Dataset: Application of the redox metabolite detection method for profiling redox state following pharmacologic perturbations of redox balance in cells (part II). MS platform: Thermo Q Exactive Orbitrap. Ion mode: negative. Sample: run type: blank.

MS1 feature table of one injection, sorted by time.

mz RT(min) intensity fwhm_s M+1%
255.901 19.48 1.9e4 26 -
464.992 19.48 1.4e4 28 -
86.025 19.52 2.0e4 13 -
166.041 19.52 1.8e4 18 -
322.899 19.52 1.5e4 11 -
300.917 19.54 3.6e4 96 -
333.880 19.56 3.2e4 21 -
227.916 19.56 2.5e4 19 -
168.013 19.56 1.9e4 20 -
224.948 19.56 1.7e4 28 -
298.047 19.56 1.7e4 11 -
156.067 19.56 1.7e4 11 -
450.842 19.56 1.6e4 9 -
190.943 19.56 1.6e4 11 -
123.056 19.56 1.6e4 20 -
253.217 19.56 1.6e4 7 -
522.805 19.56 1.5e4 9 -
295.138 19.56 1.5e4 15 -
484.838 19.56 1.5e4 8 -
308.883 19.59 2.5e4 7 -
245.039 19.59 1.7e4 7 -
166.015 19.59 1.6e4 20 -
119.035 19.59 1.5e4 13 -
228.205 19.59 1.5e4 9 -
277.145 19.63 2.4e4 12 -
93.001 19.63 2.3e4 59 -
364.874 19.63 1.9e4 5 -
194.906 19.63 1.8e4 20 -
121.066 19.63 1.7e4 39 -
345.888 19.63 1.6e4 7 -
170.102 19.63 1.5e4 11 -
173.082 19.67 2.4e4 20 -
152.984 19.67 2.1e4 15 -
151.077 19.67 1.7e4 13 -
448.837 19.67 1.6e4 13 -
86.025 19.70 2.1e4 72 -
353.876 19.74 2.2e4 9 -
137.941 19.74 2.0e4 26 -
207.103 19.74 2.0e4 15 -
239.923 19.74 1.7e4 9 -
216.935 19.77 3.2e4 37 -
382.866 19.77 3.0e4 4 -
346.846 19.77 2.2e4 15 -
88.040 19.77 1.9e4 26 -
201.113 19.77 1.9e4 11 -
190.943 19.77 1.9e4 18 -
192.920 19.77 1.7e4 15 -
253.217 19.77 1.6e4 11 -
245.039 19.77 1.6e4 10 -
125.061 19.77 1.5e4 11 -
145.087 19.77 1.4e4 9 -
362.855 19.79 1.5e4 15 -
143.035 19.81 2.3e4 109 -
158.976 19.81 2.2e4 46 -
75.995 19.81 1.9e4 28 -
277.145 19.81 1.8e4 11 -
131.071 19.81 1.7e4 11 -
342.873 19.81 1.7e4 9 -
127.004 19.81 1.6e4 22 -
163.077 19.81 1.6e4 13 -
235.905 19.81 1.5e4 15 -
242.176 19.81 1.5e4 10 -
112.040 19.85 2.5e4 35 -
114.020 19.85 2.5e4 24 -
344.854 19.85 2.0e4 20 -
223.077 19.85 1.8e4 50 -
191.020 19.88 2.4e4 92 -
269.249 19.88 2.3e4 8 -
234.957 19.88 2.2e4 30 -
410.825 19.88 2.1e4 10 -
97.030 19.92 1.5e4 13 -
211.134 19.99 2.0e4 18 -
298.047 19.99 1.7e4 13 -
177.129 19.99 1.6e4 20 -
291.895 20.03 2.6e4 13 -
238.889 20.03 2.4e4 13 -
93.019 20.03 1.5e4 9 -
117.056 20.07 2.2e4 33 -
336.889 20.07 1.9e4 8 -
113.036 20.07 1.9e4 15 -
279.233 20.07 1.8e4 11 -
406.870 20.07 1.7e4 13 -
141.056 20.07 1.6e4 81 -
83.014 20.07 1.5e4 11 -
201.077 20.18 1.6e4 11 -
166.041 20.21 2.2e4 33 -
254.932 20.21 1.9e4 12 -
123.009 20.21 1.8e4 39 -
168.013 20.21 1.7e4 26 -
265.164 20.21 1.7e4 20 -
362.855 20.21 1.6e4 20 -
153.031 20.21 1.6e4 46 -
159.103 20.21 1.5e4 28 -
251.165 20.21 1.5e4 18 -
158.909 20.25 1.8e4 18 -
123.056 20.25 1.8e4 31 -
105.056 20.25 1.7e4 31 -
296.883 20.25 1.6e4 10 -
292.905 20.25 1.6e4 8 -
506.831 20.25 1.6e4 13 -
136.949 20.29 1.9e4 9 -
137.941 20.29 1.8e4 37 -
142.051 20.29 1.6e4 15 -
332.901 20.29 1.5e4 7 -
92.025 20.29 1.4e4 44 -
125.036 20.32 1.9e4 9 -
170.082 20.36 2.1e4 28 -
234.158 20.36 2.0e4 15 -
156.949 20.36 1.8e4 33 -
198.955 20.36 1.5e4 11 -
154.948 20.40 2.1e4 18 -
163.077 20.40 1.6e4 15 -
139.077 20.40 1.5e4 13 -
156.067 20.40 1.5e4 13 -
74.025 20.43 2.3e4 13 -
121.066 20.43 2.3e4 33 -
96.960 20.43 2.0e4 9 -
83.014 20.43 1.9e4 15 -
227.916 20.43 1.8e4 9 -
117.056 20.43 1.6e4 22 -
235.904 20.43 1.5e4 8 -
140.035 20.47 2.3e4 77 -
280.873 20.47 2.3e4 8 -
199.098 20.47 2.2e4 96 -
278.941 20.47 1.4e4 13 -
192.920 20.50 2.4e4 31 -
198.990 20.50 2.1e4 33 -
280.898 20.50 1.7e4 15 -
190.943 20.50 1.6e4 28 -
177.129 20.50 1.5e4 13 -
166.051 20.54 1.9e4 72 -
131.071 20.54 1.9e4 18 -
166.041 20.54 1.8e4 13 -
448.838 20.54 1.4e4 12 -
121.041 20.58 1.7e4 11 -
299.044 20.58 1.5e4 7 -
123.045 20.58 1.5e4 13 -
170.102 20.61 2.1e4 9 -
300.894 20.61 2.1e4 10 -
127.004 20.61 1.9e4 20 -
333.880 20.61 1.6e4 23 -
118.009 20.65 2.1e4 61 -
347.879 20.65 1.6e4 7 -
112.999 20.65 1.6e4 20 -
194.965 20.69 2.7e4 44 -
250.920 20.69 1.6e4 13 -
207.103 20.72 1.8e4 11 -
72.993 20.72 1.6e4 11 -
119.035 20.72 1.5e4 22 -
112.040 20.76 1.8e4 22 -
314.899 20.76 1.5e4 9 -
288.895 20.76 1.4e4 4 -
265.148 20.80 1.4e4 12 -
159.030 20.83 1.7e4 13 -
83.014 20.83 1.7e4 18 -
145.087 20.83 1.5e4 9 -
164.036 20.83 1.4e4 9 -
265.164 20.87 1.8e4 11 -
232.950 20.91 1.5e4 7 -
